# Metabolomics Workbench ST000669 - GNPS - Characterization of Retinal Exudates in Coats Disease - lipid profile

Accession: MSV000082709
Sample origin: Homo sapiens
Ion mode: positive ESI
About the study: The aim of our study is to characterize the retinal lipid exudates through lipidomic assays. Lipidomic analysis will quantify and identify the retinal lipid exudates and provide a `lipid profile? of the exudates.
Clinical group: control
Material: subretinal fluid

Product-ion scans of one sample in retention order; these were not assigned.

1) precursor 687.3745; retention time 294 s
627.3149 100
628.3202 1
645.3238 51
646.2983 15

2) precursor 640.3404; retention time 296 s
223.0518 2
224.0555 2
272.2094 1
279.1147 2
280.1183 2
335.1772 1
336.1806 2
337.1837 2
454.1255 3
455.1285 4
509.1850 1
510.1880 10
511.1910 18
566.2496 4
567.2531 17
622.3118 4
623.3140 100
640.3413 16

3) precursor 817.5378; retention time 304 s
163.1113 7
179.1061 9
203.1436 1
219.1743 27
308.1230 2
340.2931 2
346.1756 1
364.1850 6
470.2272 12
526.2916 11
576.2676 7
582.3569 4
632.3333 15
688.3942 51
744.4558 21
782.5297 2
800.5209 19
817.5466 100

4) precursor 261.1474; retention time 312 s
88.1116 3
98.9756 100
99.9796 31
140.0004 32
140.9955 7
141.0078 9
141.0484 4
158.9944 40
159.0299 17
159.0527 4
159.9984 9
160.0175 3
160.0320 18
178.0081 5
201.0261 17
201.0638 13
219.0182 5
219.0485 4

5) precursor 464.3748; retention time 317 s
71.0856 5
74.0978 38
85.1025 8
141.1615 14
149.0243 52
165.0387 7
167.0323 14
171.1369 16
289.1805 9
307.1951 14
417.3215 16
429.0916 6
429.3609 10
435.3292 7
447.1117 6
447.3458 72
447.3911 6
464.3785 100

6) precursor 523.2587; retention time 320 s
107.0482 9
115.0551 2
117.0677 1
129.0688 2
131.0840 3
132.1375 7
141.0713 2
144.0635 1
159.0188 10
159.0788 57
215.0827 12
227.0792 2
253.1216 3
418.9812 3
443.3289 2
445.2298 2
464.3427 29
523.2587 100

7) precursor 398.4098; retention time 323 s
59.0619 100
173.0425 2
212.2358 2
338.9634 8
339.3473 3
340.3479 28
340.3642 5
381.3610 20
381.3782 20
398.4111 13

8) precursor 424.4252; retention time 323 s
59.0617 100
149.0215 5
239.1405 4
239.1528 5
323.2353 3
407.3036 3
407.3384 9
407.3766 10
424.4255 38

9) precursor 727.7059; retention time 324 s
184.0691 2
362.3367 11
388.3512 100
612.5294 2
727.7092 10

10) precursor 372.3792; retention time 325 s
59.0632 1
88.1098 1
165.0693 2
355.0712 1
355.1114 21
355.2029 1
355.2321 6
355.3300 1
372.3797 100

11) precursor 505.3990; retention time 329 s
59.0627 52
59.0880 2
115.1210 1
149.0245 1
195.1142 1
470.3629 7
487.4338 2
488.3667 2
505.4002 100

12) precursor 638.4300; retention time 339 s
88.1127 16
185.1320 1
223.0506 5
271.1982 1
279.1111 4
335.1737 6
397.0460 1
453.1154 7
509.1853 23
565.2421 16
621.3062 100
638.4301 55
